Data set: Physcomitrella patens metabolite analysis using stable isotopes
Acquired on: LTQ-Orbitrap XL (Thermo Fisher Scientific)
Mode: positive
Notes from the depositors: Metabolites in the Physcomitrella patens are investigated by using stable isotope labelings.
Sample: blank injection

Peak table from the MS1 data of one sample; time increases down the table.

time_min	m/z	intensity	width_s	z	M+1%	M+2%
51.43	678.407	1.6e4	16	-	-	-
51.43	545.367	1.3e4	21	-	-	-
51.43	514.411	1.3e4	252	-	-	-
51.43	634.381	9.8e3	37	-	-	-
51.43	520.385	9.4e3	21	-	-	-
51.43	732.456	9.2e3	37	-	-	-
51.43	883.277	9.1e3	24	-	-	-
51.43	574.344	8.8e3	16	-	-	-
51.47	606.386	1.9e4	123	-	-	-
51.47	742.196	1.9e4	156	-	-	-
51.47	534.401	1.7e4	131	-	-	-
51.47	522.474	1.3e4	87	-	-	-
51.47	714.552	1.2e4	79	-	-	-
51.47	570.510	1.2e4	32	-	-	-
51.47	494.369	1.1e4	11	-	-	-
51.47	410.275	1.0e4	666	-	-	-
51.47	760.557	9.3e3	29	-	-	-
51.47	756.636	9.3e3	59	-	-	-
51.47	804.548	9.1e3	37	-	-	-
51.47	572.416	9.0e3	37	-	-	-
51.47	685.188	9.0e3	21	-	-	-
51.52	620.401	2.6e4	40	-	-	-
51.52	385.293	2.5e4	11	-	-	-
51.52	667.608	2.4e4	124	-	-	-
51.52	429.342	2.2e4	142	-	-	-
51.52	704.495	2.1e4	158	-	-	-
51.52	467.299	2.1e4	13	-	-	-
51.52	865.699	1.7e4	121	-	-	-
51.52	610.239	1.4e4	179	-	-	-
51.52	429.089	1.1e4	174	-	-	-
51.52	617.446	9.9e3	45	-	-	-
51.52	622.417	9.8e3	29	-	-	-
51.52	1287.172	9.5e3	21	-	-	-
51.56	336.326	3.5e4	29	-	-	-
51.56	481.393	1.4e4	40	-	-	-
51.56	636.396	1.3e4	186	-	-	-
51.56	718.474	9.8e3	24	-	-	-
51.61	474.343	2.9e4	19	-	-	-
51.61	504.390	2.6e4	19	-	-	-
51.61	358.296	2.4e4	13	-	-	-
51.61	478.374	2.0e4	16	-	-	-
51.61	774.595	1.7e4	19	-	-	-
51.61	751.518	1.7e4	16	-	-	-
51.61	501.340	1.6e4	37	-	-	-
51.61	522.401	1.4e4	37	-	-	-
51.61	399.347	1.3e4	35	-	-	-
51.61	558.473	1.1e4	40	-	-	-
51.65	690.443	3.0e4	92	-	-	-
51.65	672.505	2.3e4	89	-	-	-
51.65	581.330	2.1e4	11	-	-	-
51.65	460.415	1.0e4	24	-	-	-
51.65	498.416	7.4e3	35	-	-	-
51.70	644.474	3.0e4	89	-	-	-
51.70	341.267	2.7e4	11	-	-	-
51.70	536.416	2.3e4	19	-	-	-
51.70	508.385	1.9e4	84	-	-	-
51.70	350.327	1.7e4	13	-	-	-
51.70	408.333	1.7e4	40	-	-	-
51.70	434.348	1.5e4	11	-	-	-
51.70	488.446	1.5e4	27	-	-	-
51.70	648.468	1.4e4	182	-	-	-
51.70	510.401	1.4e4	13	-	-	-
51.70	460.328	1.3e4	21	-	-	-
51.70	572.453	1.3e4	262	-	-	-
51.70	674.521	1.1e4	134	-	-	-
51.70	544.458	1.0e4	124	-	-	-
51.70	530.369	9.9e3	37	-	-	-
51.70	460.364	9.6e3	48	-	-	-
51.70	589.415	9.5e3	29	-	-	-
51.70	664.427	9.1e3	37	-	-	-
51.70	660.433	8.3e3	19	-	-	-
51.74	806.527	1.5e4	29	-	-	-
51.74	632.401	1.4e4	163	-	-	-
51.74	532.353	1.2e4	61	-	-	-
51.74	558.437	1.1e4	16	-	-	-
51.74	721.457	1.0e4	29	-	-	-
51.74	627.379	1.0e4	40	-	-	-
51.74	610.380	9.7e3	58	-	-	-
51.74	635.413	8.9e3	13	-	-	-
51.74	716.568	8.9e3	11	-	-	-
51.74	188.629	8.2e3	16	-	-	-
51.79	263.237	2.5e4	11	-	-	-
51.79	707.493	2.4e4	21	-	-	-
51.79	730.568	2.2e4	43	-	-	-
51.83	592.549	3.2e4	13	-	-	-
51.83	505.386	1.7e4	21	-	-	-
51.83	614.427	1.5e4	13	-	-	-
51.83	594.349	1.2e4	166	-	-	-
51.83	523.361	1.2e4	13	-	-	-
51.83	448.328	1.2e4	13	-	-	-
51.83	502.375	1.1e4	84	-	-	-
51.83	425.360	9.8e3	13	-	-	-
51.83	406.280	8.8e3	16	-	-	-
51.83	466.266	8.5e3	29	-	-	-
51.88	606.422	3.1e4	59	-	-	-
51.88	464.359	2.5e4	34	-	-	-
51.88	778.496	1.8e4	27	-	-	-
51.88	584.526	1.1e4	24	-	-	-
51.88	235.181	1.0e4	40	-	-	-
51.92	809.636	2.0e4	114	-	-	-
51.92	698.594	1.9e4	216	-	-	-
51.92	424.306	1.7e4	11	-	-	-
51.92	494.370	1.4e4	13	-	-	-
51.92	423.275	1.4e4	11	-	-	-
51.92	547.441	1.1e4	21	-	-	-
51.92	378.249	1.0e4	13	-	-	-
51.97	504.390	2.9e4	21	-	-	-
51.97	481.314	2.0e4	11	-	-	-
51.97	530.442	1.9e4	71	-	-	-
51.97	625.578	1.3e4	121	-	-	-
51.97	429.262	1.3e4	11	-	-	-
51.97	538.359	1.1e4	85	-	-	-
51.97	514.448	9.9e3	42	-	-	-
52.01	562.432	2.5e4	24	-	-	-
52.01	481.394	2.0e4	29	-	-	-
52.01	486.416	1.8e4	287	-	-	-
52.01	670.526	1.7e4	74	-	-	-
52.01	504.354	1.6e4	176	-	-	-
52.01	556.458	1.5e4	108	-	-	-
52.01	691.447	1.5e4	66	-	-	-
52.01	929.266	1.2e4	49	-	-	-
52.01	371.228	1.2e4	21	-	-	-
52.01	673.509	1.1e4	45	-	-	-
52.01	492.354	1.1e4	42	-	-	-
52.01	862.590	1.0e4	32	-	-	-
52.01	506.297	9.6e3	43	-	-	-
52.01	444.369	9.5e3	16	-	-	-
52.01	730.511	8.7e3	69	-	-	-
52.05	663.466	3.5e4	13	-	-	-
52.05	464.431	2.3e4	80	-	-	-
52.05	532.385	1.9e4	108	-	-	-
52.05	616.407	1.4e4	13	-	-	-
52.05	616.615	1.3e4	53	-	-	-
52.05	630.422	1.3e4	13	-	-	-
52.05	524.307	1.1e4	74	-	-	-
52.05	590.463	9.8e3	21	-	-	-
52.05	678.443	8.7e3	16	-	-	-
52.10	848.574	1.2e4	37	-	-	-
52.10	490.302	1.1e4	84	-	-	-
52.10	528.427	1.1e4	56	-	-	-
52.10	446.276	1.0e4	37	-	-	-
52.10	602.500	1.0e4	18	-	-	-
52.14	462.343	3.0e4	21	-	-	-
52.14	448.364	2.6e4	13	-	-	-
52.19	555.467	3.6e4	44	-	-	-
52.19	422.291	3.3e4	13	-	-	-
52.19	327.202	2.7e4	18	-	-	-
52.19	614.464	2.1e4	73	-	-	-
52.19	528.439	1.7e4	39	-	-	-
52.19	621.433	1.4e4	32	-	-	-
52.19	674.449	1.1e4	13	-	-	-
52.19	645.478	1.1e4	48	-	-	-
52.19	668.583	1.1e4	50	-	-	-
52.19	570.350	8.9e3	29	-	-	-
52.23	534.365	3.5e4	26	-	-	-
52.23	474.380	3.2e4	31	-	-	-
52.23	895.103	1.9e4	10	-	-	-
52.23	684.578	1.7e4	294	-	-	-
52.23	612.557	1.6e4	341	-	-	-
52.23	643.210	1.4e4	232	-	-	-
52.23	431.385	1.2e4	28	-	-	-
52.23	685.258	1.1e4	161	-	-	-
52.23	747.456	1.0e4	16	-	-	-
52.23	626.537	9.3e3	29	-	-	-
52.27	574.396	3.5e4	55	1	33	-
52.27	568.443	3.2e4	16	-	-	-
52.27	468.369	2.2e4	16	-	-	-
52.27	546.364	1.9e4	173	-	-	-
52.27	488.359	1.6e4	41	-	-	-
52.27	635.413	1.5e4	21	-	-	-
52.27	730.584	1.3e4	107	-	-	-
52.27	478.338	1.3e4	97	-	-	-
52.27	598.453	1.3e4	26	-	-	-
52.27	720.527	1.2e4	31	-	-	-
52.27	640.551	1.2e4	85	-	-	-
52.27	544.421	1.2e4	123	-	-	-
52.27	440.286	1.1e4	48	-	-	-
52.27	476.322	1.1e4	47	-	-	-
52.27	818.564	1.1e4	21	-	-	-
52.27	740.641	1.0e4	29	-	-	-
52.27	542.442	1.0e4	129	-	-	-
52.27	603.431	9.4e3	18	-	-	-
52.31	496.421	3.1e4	46	-	-	-
52.31	300.290	3.0e4	13	-	-	-
52.31	608.401	2.1e4	18	-	-	-
52.31	386.327	2.0e4	23	-	-	-
52.31	618.386	1.8e4	31	-	-	-
52.31	544.385	1.4e4	68	-	-	-
52.31	662.484	1.4e4	239	-	-	-
52.31	676.395	1.4e4	137	-	-	-
52.31	425.361	1.3e4	26	-	-	-
52.31	648.468	1.3e4	275	-	-	-
52.31	468.281	1.2e4	34	-	-	-
52.31	759.277	1.1e4	84	-	-	-
52.31	654.407	1.0e4	61	-	-	-
52.31	452.286	9.7e3	91	-	-	-
52.31	542.479	9.6e3	47	-	-	-
52.31	626.573	9.6e3	26	-	-	-
52.31	781.226	8.4e3	39	-	-	-
52.36	430.353	2.8e4	26	-	-	-
